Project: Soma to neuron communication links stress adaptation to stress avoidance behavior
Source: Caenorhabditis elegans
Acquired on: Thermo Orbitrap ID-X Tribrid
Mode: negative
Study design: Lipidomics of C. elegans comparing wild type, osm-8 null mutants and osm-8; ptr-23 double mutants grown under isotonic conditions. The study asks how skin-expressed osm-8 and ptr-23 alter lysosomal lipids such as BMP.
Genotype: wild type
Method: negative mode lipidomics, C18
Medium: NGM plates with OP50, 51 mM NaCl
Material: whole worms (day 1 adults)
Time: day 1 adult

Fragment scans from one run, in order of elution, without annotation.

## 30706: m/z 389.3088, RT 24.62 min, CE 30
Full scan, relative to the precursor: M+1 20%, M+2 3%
# mz  Intensity
143.9912  60
61.9882  23
59.0138  1000

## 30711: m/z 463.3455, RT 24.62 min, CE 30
# mz  Intensity
283.2637  1000
164.7367  109
129.4931  119
111.4959  113
100.2013  116
61.9883  111
59.0140  215

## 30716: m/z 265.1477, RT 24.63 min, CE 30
# mz  Intensity
265.1476  355
150.0517  99
127.6911  95
121.0294  1000
95.3806  118
92.5751  103
86.2204  119
51.6862  91

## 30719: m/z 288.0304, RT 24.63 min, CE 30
# mz  Intensity
229.9881  11
228.9807  40
227.9733  142
203.9731  113
185.9625  48
61.9885  12
59.0138  1000

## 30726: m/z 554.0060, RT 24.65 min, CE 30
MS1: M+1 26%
# mz  Intensity
350.3152  274
143.9919  1000
134.9672  259
76.6519  214
75.2416  235

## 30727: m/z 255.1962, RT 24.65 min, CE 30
# mz  Intensity
200.1139  931
55.0234  1000

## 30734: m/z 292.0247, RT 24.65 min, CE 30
# mz  Intensity
248.2021  654
193.1594  239
70.0506  214
61.9884  1000
59.0138  764

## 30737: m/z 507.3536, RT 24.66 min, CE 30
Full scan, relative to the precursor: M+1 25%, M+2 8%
# mz  Intensity
416.0237  253
375.3788  236
228.5635  236
115.2575  241
59.0138  1000
56.3369  240

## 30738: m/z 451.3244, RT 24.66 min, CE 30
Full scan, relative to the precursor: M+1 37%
# mz  Intensity
206.0064  74
121.0293  1000
61.9882  131
51.0055  72

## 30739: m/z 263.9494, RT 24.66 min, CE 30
# mz  Intensity
196.0074  951
134.4771  961
67.7897  1000
63.4490  994
51.3183  891

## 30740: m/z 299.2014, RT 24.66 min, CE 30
# mz  Intensity
299.2021  1000
235.0862  240
217.0041  653
65.9334  192
59.0139  635

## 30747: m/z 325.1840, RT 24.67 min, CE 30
# mz  Intensity
325.1852  1000
127.6930  210
75.8972  232
68.8041  240
53.1583  253

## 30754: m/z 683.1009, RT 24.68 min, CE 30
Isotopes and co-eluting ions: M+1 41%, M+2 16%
# mz  Intensity
465.2731  841
359.9134  990
265.6782  823
207.3625  835
192.2944  1000
103.8559  856
97.8078  893
85.3822  910
80.7114  840

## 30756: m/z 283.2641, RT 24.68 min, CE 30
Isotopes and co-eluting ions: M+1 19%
# mz  Intensity
283.3464  6
283.3292  6
283.2642  1000
283.1827  6

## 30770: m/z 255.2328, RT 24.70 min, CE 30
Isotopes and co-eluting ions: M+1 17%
# mz  Intensity
255.2328  1000
220.2638  5

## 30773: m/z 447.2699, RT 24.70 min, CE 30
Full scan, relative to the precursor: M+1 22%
# mz  Intensity
365.2673  1000
283.2640  860
216.8676  401
141.0176  472
119.9474  737
59.0141  320

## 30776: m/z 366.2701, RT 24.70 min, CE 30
# mz  Intensity
320.3611  124
308.9669  142
284.2679  538
203.0336  592
143.9914  148
121.0295  1000
119.9466  614

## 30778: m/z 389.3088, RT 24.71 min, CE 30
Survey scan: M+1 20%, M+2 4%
# mz  Intensity
143.9913  62
100.9334  10
61.9882  27
59.0139  1000

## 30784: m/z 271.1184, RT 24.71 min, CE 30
# mz  Intensity
101.1772  1000

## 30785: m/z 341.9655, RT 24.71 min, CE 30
# mz  Intensity
119.9471  446
112.9854  1000
77.9946  158
68.9958  209

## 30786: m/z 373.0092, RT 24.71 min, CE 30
# mz  Intensity
146.9664  214
141.0165  366
127.0013  371
61.9883  1000
59.0139  372

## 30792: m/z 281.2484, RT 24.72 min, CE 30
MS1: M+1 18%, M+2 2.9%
# mz  Intensity
281.2485  1000
116.9723  69

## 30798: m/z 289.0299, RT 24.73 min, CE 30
# mz  Intensity
229.9806  43
228.9751  113
204.9741  92
61.9886  40
60.0173  105
59.0138  1000

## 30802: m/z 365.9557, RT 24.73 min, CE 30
# mz  Intensity
284.2685  233
283.2641  1000
119.9465  279
112.1539  54
70.8959  54
61.9886  58
59.0139  92

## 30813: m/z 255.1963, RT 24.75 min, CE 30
# mz  Intensity
255.2328  1000
255.2044  27

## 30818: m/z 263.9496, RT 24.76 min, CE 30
# mz  Intensity
257.8171  690
246.0450  576
244.8272  625
235.2259  683
193.8162  617
190.8918  554
153.8804  730
141.0645  751
137.9175  669
128.0894  635
120.8913  613
118.8503  689
116.0748  662
112.0648  570
105.9924  620
100.8496  674
100.0419  688
97.0664  646
89.0500  652
87.8855  582
80.9355  650
79.0882  594
75.0247  691
73.9146  857
59.0140  1000
56.0879  607

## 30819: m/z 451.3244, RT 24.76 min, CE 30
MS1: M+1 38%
# mz  Intensity
206.0076  93
154.0245  79
121.0294  1000
61.9884  190

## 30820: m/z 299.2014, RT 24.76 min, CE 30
# mz  Intensity
299.2012  1000
239.1600  236
217.0039  832
148.8667  259
121.0291  323
64.9113  213
59.0136  543

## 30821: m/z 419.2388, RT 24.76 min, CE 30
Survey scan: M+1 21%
# mz  Intensity
255.2331  896
141.0165  695
98.8714  469
59.0139  1000

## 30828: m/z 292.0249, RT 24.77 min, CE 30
# mz  Intensity
248.2019  792
155.2707  204
147.7920  222
61.9883  1000
59.1095  219
59.0137  665

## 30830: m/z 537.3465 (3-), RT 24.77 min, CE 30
# mz  Intensity
1433.6450  1000
754.5148  849
350.7564  755
221.9651  745

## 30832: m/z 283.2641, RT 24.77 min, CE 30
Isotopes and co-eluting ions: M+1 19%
# mz  Intensity
283.3467  7
283.3296  5
283.2642  1000
283.1830  7

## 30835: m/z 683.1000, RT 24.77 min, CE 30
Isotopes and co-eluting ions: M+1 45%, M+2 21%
# mz  Intensity
500.4606  1000
195.1310  709
103.0952  824
83.9063  771

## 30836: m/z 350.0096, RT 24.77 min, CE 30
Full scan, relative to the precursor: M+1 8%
# mz  Intensity
121.0296  1000
73.9029  162
59.0139  412
52.0588  156

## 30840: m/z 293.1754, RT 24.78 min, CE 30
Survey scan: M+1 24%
# mz  Intensity
293.1787  740
249.1863  597
208.0735  264
193.1593  1000
61.9881  284

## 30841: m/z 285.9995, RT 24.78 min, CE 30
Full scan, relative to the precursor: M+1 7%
# mz  Intensity
201.9785  134
122.0327  160
59.0138  1000

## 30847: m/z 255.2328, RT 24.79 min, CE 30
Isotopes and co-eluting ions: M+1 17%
# mz  Intensity
255.2328  1000

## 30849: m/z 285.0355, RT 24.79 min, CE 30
# mz  Intensity
203.0324  264
141.0163  47
121.0293  1000
59.0137  143

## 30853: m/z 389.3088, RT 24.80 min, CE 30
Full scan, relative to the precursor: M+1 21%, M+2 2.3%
# mz  Intensity
143.9913  60
61.9882  25
59.0139  1000

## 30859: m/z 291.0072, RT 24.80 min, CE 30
# mz  Intensity
184.9546  56
141.0173  82
127.0012  147
61.9882  1000
59.0139  109
